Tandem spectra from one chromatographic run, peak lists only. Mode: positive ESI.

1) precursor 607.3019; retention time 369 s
125.0711, 39 | 127.0871, 53 | 133.0766, 33 | 147.0938, 47 | 149.0735, 39 | 151.0898, 52 | 155.0839, 53 | 163.0900, 44 | 165.1064, 100 | 175.1276, 48 | 183.1183, 34 | 193.1405, 54 | 217.1415, 35 | 221.1368, 59 | 249.1694, 45 | 301.2046, 36 | 453.3321, 51 | 471.3414, 52 | 533.2597, 37 | 535.2603, 29 | 551.2704, 35 | 553.2690, 33

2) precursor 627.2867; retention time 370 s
311.2438, 3 | 547.3591, 77 | 548.3624, 24 | 549.3640, 4 | 624.0349, 7 | 627.2866, 100

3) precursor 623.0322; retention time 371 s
289.9319, 5 | 331.9445, 10 | 351.9510, 6 | 393.9644, 16 | 413.9705, 11 | 415.9654, 10 | 455.9817, 17 | 457.9773, 5 | 475.9888, 17 | 477.9849, 31 | 540.0041, 88 | 541.0052, 8 | 547.3604, 16 | 558.0144, 29 | 605.1663, 7 | 623.0316, 100

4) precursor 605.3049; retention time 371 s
107.0586, 76 | 109.0736, 47 | 125.0702, 43 | 127.0873, 63 | 149.0733, 45 | 151.0887, 77 | 155.0839, 84 | 163.0908, 72 | 165.1054, 100 | 175.1272, 70 | 193.1402, 63 | 217.1399, 49 | 221.1365, 97 | 231.0195, 38 | 233.0205, 37 | 249.1702, 89 | 301.2050, 52 | 453.3295, 60 | 471.3421, 70 | 535.2603, 47 | 551.2717, 43 | 553.2691, 41

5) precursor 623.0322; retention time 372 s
289.9295, 4 | 331.9443, 8 | 351.9510, 5 | 393.9630, 13 | 413.9703, 9 | 415.9671, 9 | 455.9841, 13 | 475.9892, 14 | 477.9841, 27 | 540.0034, 77 | 541.0065, 10 | 547.3574, 4 | 558.0152, 24 | 623.0318, 100

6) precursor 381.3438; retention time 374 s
81.0399, 26 | 95.0566, 30 | 105.0426, 22 | 107.0594, 16 | 109.0744, 28 | 117.0445, 18 | 123.0918, 15 | 131.0611, 32 | 133.0767, 53 | 135.0923, 15 | 145.0777, 100 | 147.0939, 41 | 149.1096, 15 | 157.0791, 32 | 159.0953, 96 | 161.1106, 19 | 173.1119, 24 | 185.1132, 18 | 199.1302, 25 | 213.1463, 19 | 255.1952, 14 | 381.3439, 75

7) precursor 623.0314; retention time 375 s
289.9318, 4 | 290.9156, 4 | 331.9442, 8 | 351.9515, 5 | 353.9463, 4 | 393.9620, 17 | 413.9703, 9 | 415.9670, 8 | 455.9817, 15 | 457.9830, 4 | 475.9897, 17 | 477.9859, 26 | 540.0035, 76 | 541.0053, 8 | 558.0153, 23 | 623.0314, 100

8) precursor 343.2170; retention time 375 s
105.0421, 29 | 119.0598, 44 | 121.0395, 40 | 133.0768, 54 | 145.0779, 40 | 147.0944, 35 | 156.0708, 27 | 157.0787, 49 | 159.0953, 49 | 161.1107, 38 | 170.0874, 39 | 171.0959, 100 | 173.1115, 35 | 184.1045, 35 | 185.1131, 86 | 199.1301, 50 | 211.1303, 29 | 225.1106, 29 | 239.1274, 54 | 259.1184, 99 | 283.1921, 27 | 343.2166, 46

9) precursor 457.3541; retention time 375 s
84.0144, 19 | 101.0425, 4 | 129.0410, 9 | 130.0253, 100 | 131.0289, 6 | 147.0534, 26 | 275.2600, 3 | 293.2715, 7 | 310.3002, 9

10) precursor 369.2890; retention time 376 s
81.0393, 7 | 93.0407, 3 | 95.0567, 4 | 105.0423, 4 | 107.0587, 4 | 119.0597, 4 | 121.0758, 5 | 123.0914, 34 | 124.0950, 3 | 133.0768, 8 | 135.0928, 7 | 137.0355, 13 | 145.0784, 8 | 147.0941, 5 | 159.0942, 2 | 163.0905, 4 | 197.1143, 3 | 239.1644, 5 | 257.2100, 2 | 267.1975, 3 | 277.1666, 5 | 369.2889, 100

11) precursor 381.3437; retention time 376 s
81.0392, 19 | 91.0251, 14 | 93.0406, 21 | 95.0571, 34 | 105.0422, 28 | 107.0578, 14 | 109.0741, 34 | 121.0731, 15 | 123.0924, 18 | 131.0606, 29 | 133.0766, 53 | 145.0787, 100 | 147.0938, 42 | 149.1092, 15 | 157.0789, 38 | 159.0948, 87 | 161.1099, 18 | 173.1111, 23 | 199.1306, 25 | 213.1456, 21 | 341.1673, 44 | 381.3425, 69

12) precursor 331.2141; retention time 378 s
81.0383, 3 | 89.0304, 3 | 91.0248, 3 | 93.0414, 3 | 105.0412, 4 | 116.9572, 2 | 121.0721, 3 | 131.0592, 4 | 133.0769, 3 | 145.0773, 2 | 147.0964, 3 | 149.1115, 2 | 159.0914, 4 | 161.1107, 2 | 184.1011, 2 | 189.1456, 2 | 271.2308, 3 | 289.1640, 28 | 290.1659, 3 | 329.1102, 2 | 329.1873, 2 | 331.2138, 100

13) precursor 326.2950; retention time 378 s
62.0308, 11 | 69.0369, 21 | 79.0236, 22 | 81.0399, 33 | 83.0551, 33 | 91.0257, 9 | 93.0404, 31 | 95.0570, 64 | 97.0726, 27 | 105.0424, 15 | 107.0578, 21 | 109.0742, 36 | 121.0754, 43 | 135.0927, 39 | 145.0787, 16 | 163.0880, 10 | 282.2670, 71 | 283.2725, 18 | 308.2840, 100 | 309.2682, 60 | 310.2744, 17 | 326.2941, 13

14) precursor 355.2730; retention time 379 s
81.0385, 2 | 100.0474, 6 | 105.0417, 3 | 133.0770, 2 | 135.0933, 2 | 145.0395, 3 | 147.0922, 3 | 159.0936, 2 | 173.1127, 3 | 187.1295, 3 | 188.9984, 4 | 226.9714, 3 | 240.9882, 6 | 267.1491, 4 | 271.0844, 2 | 285.1604, 5 | 303.1718, 11 | 317.1662, 5 | 335.1808, 6 | 353.1667, 2 | 353.2578, 5 | 355.2728, 100

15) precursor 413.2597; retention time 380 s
157.0780, 1 | 251.1057, 1 | 413.2600, 100

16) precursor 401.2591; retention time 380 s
247.1166, 2 | 277.1269, 5 | 303.1727, 2 | 317.1639, 2 | 335.1800, 2 | 359.2115, 14 | 360.2148, 2 | 399.2440, 2 | 399.3006, 60 | 401.2590, 100

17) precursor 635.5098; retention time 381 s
81.0392, 5 | 83.0553, 4 | 95.0571, 10 | 97.0728, 9 | 109.0009, 4 | 109.0746, 11 | 111.0902, 9 | 123.0919, 9 | 125.1081, 4 | 135.0926, 4 | 137.1094, 7 | 141.0312, 6 | 151.1259, 4 | 331.2141, 9 | 387.3916, 31 | 388.3939, 9 | 405.4023, 61 | 406.4064, 20 | 423.4126, 9 | 441.4230, 3 | 459.4343, 5 | 633.4556, 100

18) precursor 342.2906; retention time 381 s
86.0305, 7 | 254.2707, 11 | 264.2563, 4 | 270.2650, 4 | 282.2666, 100 | 283.2708, 17 | 300.2782, 5

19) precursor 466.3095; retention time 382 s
89.0306, 3 | 264.2541, 8 | 265.2404, 9 | 282.2661, 5 | 324.2780, 5 | 346.2619, 5 | 384.3052, 3 | 406.2857, 80 | 407.2897, 26 | 463.3185, 3 | 466.3092, 100

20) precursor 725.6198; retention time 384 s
309.2065, 21 | 355.2180, 3 | 359.2524, 4 | 369.2272, 7 | 372.2462, 7 | 373.2227, 4 | 374.2953, 100 | 375.2399, 12 | 375.2968, 20 | 376.2511, 11 | 376.2986, 8 | 377.2586, 8 | 379.2152, 6 | 379.2722, 5 | 383.2492, 50 | 384.2519, 8 | 385.2554, 9 | 413.2602, 4 | 709.4149, 12 | 710.4206, 7 | 722.5117, 35 | 723.5146, 11

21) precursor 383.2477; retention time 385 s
79.0231, 2 | 81.0417, 2 | 93.0432, 3 | 95.0555, 3 | 105.0430, 3 | 107.0573, 5 | 116.0267, 6 | 119.0587, 3 | 129.0444, 3 | 131.0611, 4 | 133.0774, 3 | 135.0924, 2 | 145.0776, 5 | 155.0643, 2 | 159.0959, 3 | 169.0785, 3 | 172.0950, 4 | 324.2250, 5 | 341.2004, 6 | 342.2331, 30 | 343.2366, 8 | 383.2474, 100

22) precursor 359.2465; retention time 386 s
81.0375, 2 | 91.0242, 2 | 93.0408, 2 | 95.0572, 4 | 105.0426, 3 | 107.0569, 2 | 109.0733, 3 | 117.0426, 2 | 121.0762, 3 | 133.0775, 2 | 147.0944, 2 | 173.1102, 1 | 183.0953, 1 | 289.1635, 2 | 299.1833, 2 | 317.1630, 9 | 317.2006, 5 | 318.1619, 2 | 335.1814, 3 | 336.1837, 2 | 357.2327, 3 | 359.2470, 100

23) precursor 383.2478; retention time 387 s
91.0258, 6 | 95.0570, 4 | 105.0422, 10 | 116.0259, 8 | 119.0599, 7 | 131.0603, 7 | 133.0777, 5 | 134.0726, 7 | 143.0635, 5 | 145.0785, 8 | 147.0574, 7 | 172.0939, 7 | 174.1068, 5 | 214.1425, 5 | 215.1499, 5 | 266.2699, 6 | 324.2221, 5 | 326.2936, 5 | 341.2004, 7 | 342.2340, 87 | 343.2379, 24 | 383.2479, 100

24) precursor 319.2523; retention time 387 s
79.0235, 38 | 81.0392, 29 | 91.0250, 44 | 93.0409, 100 | 95.0572, 30 | 105.0425, 29 | 107.0585, 84 | 109.0738, 17 | 119.0601, 37 | 121.0758, 58 | 131.0611, 18 | 133.0766, 34 | 135.0927, 70 | 145.0778, 23 | 147.0937, 28 | 149.1099, 43 | 159.0952, 16 | 161.1103, 16 | 163.1278, 11 | 171.0970, 12 | 175.1262, 13 | 277.2031, 30

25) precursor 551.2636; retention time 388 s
533.2525, 11 | 534.2540, 5 | 548.3512, 100 | 548.8528, 62 | 549.3540, 30 | 551.2634, 59

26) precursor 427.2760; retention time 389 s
91.0247, 4 | 93.0406, 3 | 105.0422, 3 | 107.0575, 2 | 119.0596, 3 | 121.0387, 15 | 121.0744, 2 | 135.0934, 2 | 147.0944, 6 | 160.0668, 6 | 175.0914, 25 | 189.1422, 4 | 236.1845, 3 | 287.1512, 3 | 341.1692, 6 | 342.1661, 2 | 359.1785, 5 | 385.2278, 25 | 386.2321, 5 | 387.2405, 3 | 425.2605, 4 | 427.2752, 100

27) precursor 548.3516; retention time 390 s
133.0612, 1 | 144.0534, 1 | 455.3781, 1 | 523.2675, 1 | 533.2527, 4 | 534.2556, 2 | 545.3425, 2 | 545.3970, 2 | 545.8393, 1 | 546.3470, 1 | 546.3984, 1 | 548.3516, 100

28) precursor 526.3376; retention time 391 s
133.0620, 1 | 177.0924, 1 | 523.3290, 2 | 523.8318, 1 | 524.3320, 1 | 526.3376, 100

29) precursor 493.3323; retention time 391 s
89.0304, 70 | 133.0617, 100 | 144.0539, 46 | 166.0688, 28 | 177.0926, 61 | 188.0841, 13 | 221.1213, 17 | 289.1505, 23 | 333.1776, 65 | 334.1816, 11 | 375.1912, 16 | 377.2066, 55 | 378.2117, 12 | 399.2673, 10 | 413.2816, 13 | 419.2178, 15 | 421.2347, 16 | 457.3098, 12 | 471.3249, 9 | 481.2576, 17 | 490.3185, 31 | 490.8224, 12

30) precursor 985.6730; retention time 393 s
313.2622, 2 | 314.2653, 1 | 897.6144, 1 | 983.5991, 1 | 985.6716, 100

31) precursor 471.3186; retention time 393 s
89.0302, 91 | 117.0649, 13 | 124.0562, 13 | 133.0617, 100 | 144.0537, 50 | 166.0693, 27 | 177.0925, 63 | 221.1233, 19 | 289.1485, 21 | 333.1783, 65 | 334.1828, 13 | 375.1897, 14 | 377.2059, 67 | 378.2104, 14 | 399.2641, 16 | 419.2191, 19 | 421.2320, 31 | 427.2987, 17 | 437.2271, 14 | 468.3078, 66 | 469.2912, 12 | 471.3218, 27

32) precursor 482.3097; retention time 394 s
89.0304, 1 | 133.0616, 1 | 177.0924, 1 | 479.3007, 3 | 479.8024, 2 | 480.3054, 1 | 482.3099, 100

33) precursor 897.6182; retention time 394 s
897.6184, 100

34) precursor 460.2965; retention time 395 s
89.0305, 2 | 133.0612, 3 | 223.0490, 1 | 225.0262, 1 | 299.0513, 1 | 359.1793, 1 | 367.1853, 2 | 427.2836, 1 | 435.7745, 1 | 457.2858, 6 | 457.3476, 1 | 457.7906, 5 | 458.2833, 2 | 460.2959, 100

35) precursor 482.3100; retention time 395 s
89.0304, 1 | 133.0612, 2 | 144.0529, 1 | 166.0700, 1 | 172.0954, 1 | 177.0935, 1 | 194.0755, 1 | 223.0500, 1 | 313.1965, 1 | 367.1867, 1 | 406.1972, 1 | 422.1760, 1 | 479.2990, 3 | 479.3412, 2 | 479.7989, 2 | 480.2745, 1 | 480.3464, 1 | 482.3102, 100

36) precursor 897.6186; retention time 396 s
133.0638, 1 | 150.0672, 1 | 184.0549, 1 | 209.1130, 1 | 313.2624, 2 | 351.1667, 1 | 386.1982, 3 | 465.3483, 1 | 471.2800, 1 | 558.4311, 1 | 665.3519, 1 | 877.5887, 2 | 878.5846, 1 | 894.5103, 1 | 894.5730, 1 | 895.5366, 1 | 895.5930, 1 | 897.6193, 100

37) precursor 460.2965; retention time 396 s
89.0310, 4 | 95.0565, 2 | 124.0571, 1 | 133.0621, 5 | 136.0499, 2 | 177.0906, 3 | 182.0623, 2 | 223.0463, 2 | 225.0258, 2 | 281.0394, 2 | 299.0469, 5 | 303.1240, 2 | 313.1969, 2 | 319.1538, 4 | 367.1857, 7 | 368.1902, 3 | 368.2904, 3 | 457.2838, 11 | 457.3431, 3 | 457.7874, 3 | 458.2879, 5 | 460.2952, 100

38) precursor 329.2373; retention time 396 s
91.0252, 49 | 93.0407, 52 | 95.0566, 54 | 105.0417, 76 | 107.0580, 44 | 109.0744, 40 | 117.0440, 41 | 119.0597, 82 | 131.0612, 83 | 133.0770, 81 | 135.0928, 49 | 143.0621, 38 | 145.0778, 100 | 147.0939, 80 | 157.0781, 37 | 159.0944, 61 | 161.1109, 59 | 171.0972, 36 | 173.1125, 63 | 175.1267, 32 | 187.1283, 31 | 329.2384, 76

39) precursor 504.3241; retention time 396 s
89.0313, 1 | 105.0419, 1 | 133.0622, 1 | 172.0961, 1 | 177.0946, 1 | 219.1558, 2 | 295.1845, 1 | 316.1275, 2 | 317.1273, 1 | 331.2042, 1 | 372.2021, 1 | 373.1996, 1 | 377.2043, 1 | 501.3142, 3 | 501.3760, 1 | 501.8204, 1 | 502.3129, 1 | 502.3638, 1 | 502.4237, 1 | 504.3233, 100

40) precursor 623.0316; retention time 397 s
269.9233, 4 | 289.9317, 6 | 290.9151, 4 | 331.9438, 8 | 351.9517, 7 | 353.9464, 4 | 373.9589, 4 | 393.9627, 14 | 395.9588, 4 | 413.9702, 11 | 415.9662, 11 | 455.9831, 14 | 457.9767, 4 | 475.9904, 17 | 477.9855, 28 | 540.0042, 77 | 541.0059, 9 | 558.0157, 27 | 621.3951, 4 | 623.0319, 100

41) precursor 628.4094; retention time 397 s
89.0293, 1 | 133.0619, 1 | 177.0921, 1 | 357.1952, 1 | 549.4765, 1 | 625.0322, 1 | 625.4027, 1 | 626.4131, 1 | 628.4084, 100

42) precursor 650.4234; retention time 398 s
85.0710, 1 | 89.0295, 1 | 133.0628, 1 | 647.4162, 1 | 648.4172, 1 | 650.4224, 100

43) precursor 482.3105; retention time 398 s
87.9916, 1 | 89.0299, 2 | 109.0733, 1 | 116.0265, 1 | 133.0612, 1 | 135.0554, 1 | 144.0551, 1 | 145.0748, 1 | 149.0402, 1 | 149.0728, 1 | 190.0145, 1 | 211.0827, 1 | 367.1911, 1 | 369.1562, 1 | 442.2427, 1 | 457.7860, 1 | 479.2953, 3 | 479.7988, 2 | 480.2704, 1 | 480.3029, 2 | 480.3434, 1 | 482.3095, 100

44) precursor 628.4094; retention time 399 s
133.0617, 1 | 357.1952, 1 | 625.4011, 1 | 625.9076, 1 | 626.4050, 1 | 628.4087, 100

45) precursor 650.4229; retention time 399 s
133.0616, 1 | 584.3772, 1 | 647.4108, 1 | 647.9142, 1 | 648.4127, 1 | 648.4529, 1 | 650.4222, 100

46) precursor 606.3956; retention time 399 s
133.0616, 1 | 166.0652, 1 | 219.1576, 1 | 220.1615, 1 | 603.3821, 1 | 603.8865, 1 | 606.3948, 100

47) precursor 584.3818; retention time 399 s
85.0725, 1 | 89.0303, 1 | 133.0616, 1 | 177.0930, 1 | 333.1929, 1 | 581.3772, 2 | 582.3765, 1 | 584.3807, 100

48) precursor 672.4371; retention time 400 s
133.0610, 1 | 341.2019, 1 | 357.2054, 1 | 606.3939, 3 | 606.8958, 2 | 607.4050, 1 | 669.2910, 1 | 669.4396, 2 | 669.9296, 1 | 670.3806, 1 | 670.4432, 1 | 672.4362, 100

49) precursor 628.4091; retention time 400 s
133.0623, 1 | 625.3972, 1 | 625.9068, 1 | 626.4097, 1 | 628.4087, 100

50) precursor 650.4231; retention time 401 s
89.0301, 1 | 133.0611, 1 | 584.3886, 1 | 584.8796, 1 | 647.4039, 1 | 650.4223, 100

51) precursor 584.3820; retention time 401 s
85.0719, 1 | 89.0302, 1 | 133.0619, 2 | 177.0927, 1 | 333.1933, 2 | 563.6836, 1 | 581.3754, 1 | 581.8716, 1 | 582.3828, 1 | 584.3816, 100

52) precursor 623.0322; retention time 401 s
289.9317, 5 | 290.9164, 4 | 331.9439, 8 | 333.9404, 4 | 351.9501, 7 | 373.9590, 4 | 393.9638, 16 | 413.9719, 11 | 415.9667, 10 | 455.9811, 13 | 457.9778, 4 | 475.9897, 14 | 477.9853, 29 | 540.0042, 76 | 541.0068, 9 | 558.0148, 26 | 621.3926, 8 | 623.0325, 100

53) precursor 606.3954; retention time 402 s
133.0600, 1 | 603.3873, 1 | 604.3878, 1 | 606.3951, 100

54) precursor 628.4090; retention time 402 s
589.2817, 1 | 625.0388, 1 | 625.4018, 1 | 628.4084, 100

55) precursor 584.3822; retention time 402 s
85.0720, 1 | 89.0312, 1 | 133.0616, 1 | 177.0897, 1 | 333.1948, 1 | 549.2496, 1 | 552.2737, 1 | 553.2749, 1 | 563.3518, 2 | 563.6827, 2 | 564.0242, 1 | 564.3560, 1 | 568.6686, 1 | 581.2667, 1 | 581.3729, 1 | 581.8722, 1 | 582.2769, 1 | 582.3787, 1 | 584.3814, 100

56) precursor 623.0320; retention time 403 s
289.9291, 5 | 331.9430, 8 | 351.9500, 6 | 393.9633, 16 | 413.9704, 11 | 415.9658, 10 | 455.9817, 14 | 457.9795, 5 | 475.9898, 16 | 477.9857, 30 | 478.9845, 4 | 540.0043, 81 | 541.0065, 7 | 558.0150, 26 | 623.0316, 100

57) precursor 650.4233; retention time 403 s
85.0710, 1 | 117.0646, 1 | 133.0616, 1 | 140.0814, 1 | 141.1398, 1 | 145.0772, 1 | 187.1050, 1 | 257.2346, 1 | 295.1557, 1 | 331.1791, 1 | 584.3797, 1 | 584.8900, 1 | 607.3761, 1 | 607.7158, 1 | 617.3901, 1 | 647.3531, 1 | 647.4073, 1 | 647.8785, 1 | 648.3953, 1 | 648.4409, 1 | 648.9128, 1 | 650.4221, 100

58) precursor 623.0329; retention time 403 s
125.9668, 5 | 269.9257, 5 | 289.9307, 5 | 290.9132, 5 | 329.9486, 4 | 331.9431, 12 | 351.9500, 8 | 353.9501, 5 | 373.9557, 4 | 393.9625, 19 | 413.9706, 13 | 415.9673, 13 | 455.9836, 18 | 457.9778, 6 | 475.9881, 21 | 477.9858, 37 | 540.0043, 86 | 541.0063, 11 | 558.0146, 24 | 621.3925, 4 | 623.0319, 100

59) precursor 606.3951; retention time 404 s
133.0619, 2 | 147.0920, 1 | 166.0649, 1 | 177.0942, 1 | 262.9144, 1 | 263.1651, 1 | 336.9150, 1 | 357.1953, 1 | 535.2243, 1 | 549.2479, 1 | 563.3550, 3 | 563.6876, 3 | 568.6684, 1 | 569.0072, 1 | 569.3400, 1 | 577.2425, 1 | 603.3264, 1 | 603.3837, 2 | 603.8879, 1 | 604.3391, 1 | 604.4107, 1 | 606.3942, 100

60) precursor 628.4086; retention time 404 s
105.0383, 1 | 133.0764, 1 | 163.1248, 1 | 293.1452, 1 | 303.1058, 1 | 357.1974, 2 | 358.2001, 1 | 359.2092, 3 | 563.3544, 1 | 607.3830, 3 | 607.7153, 2 | 608.0464, 3 | 611.6963, 1 | 625.0339, 3 | 625.2505, 1 | 625.3999, 3 | 625.9069, 1 | 626.2558, 1 | 626.2976, 1 | 626.4109, 1 | 626.8946, 1 | 628.4085, 100

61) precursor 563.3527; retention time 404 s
85.0706, 1 | 117.0649, 1 | 133.0598, 2 | 144.0516, 1 | 166.0698, 1 | 175.1099, 1 | 177.0916, 1 | 199.1910, 1 | 519.3125, 1 | 523.2642, 1 | 560.3165, 1 | 561.1310, 1 | 561.3461, 5 | 561.6796, 3 | 563.3513, 100

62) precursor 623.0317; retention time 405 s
289.9308, 5 | 331.9430, 9 | 351.9517, 5 | 393.9645, 19 | 413.9696, 11 | 415.9655, 8 | 455.9848, 12 | 457.9774, 4 | 475.9904, 16 | 477.9854, 30 | 540.0036, 85 | 541.0072, 8 | 558.0154, 22 | 621.3910, 4 | 623.0316, 100

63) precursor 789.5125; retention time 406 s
85.0718, 1 | 133.0618, 2 | 141.1401, 1 | 177.0913, 1 | 199.1874, 1 | 257.2325, 1 | 787.0173, 1 | 787.5254, 1 | 789.5115, 100

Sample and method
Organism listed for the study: Rivulariaceae
Instrument: maXis
Preparation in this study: Cyanobacteria extracts and SPE fractions; UltiMate 3000 UPLC, Kinetex 1.7 um C18 column (50x2.1 mm), maXis Impact HD Q-TOF, ESI.
Method: C18 reversed phase LC-MS/MS, maXis Q-TOF, ESI
Dataset: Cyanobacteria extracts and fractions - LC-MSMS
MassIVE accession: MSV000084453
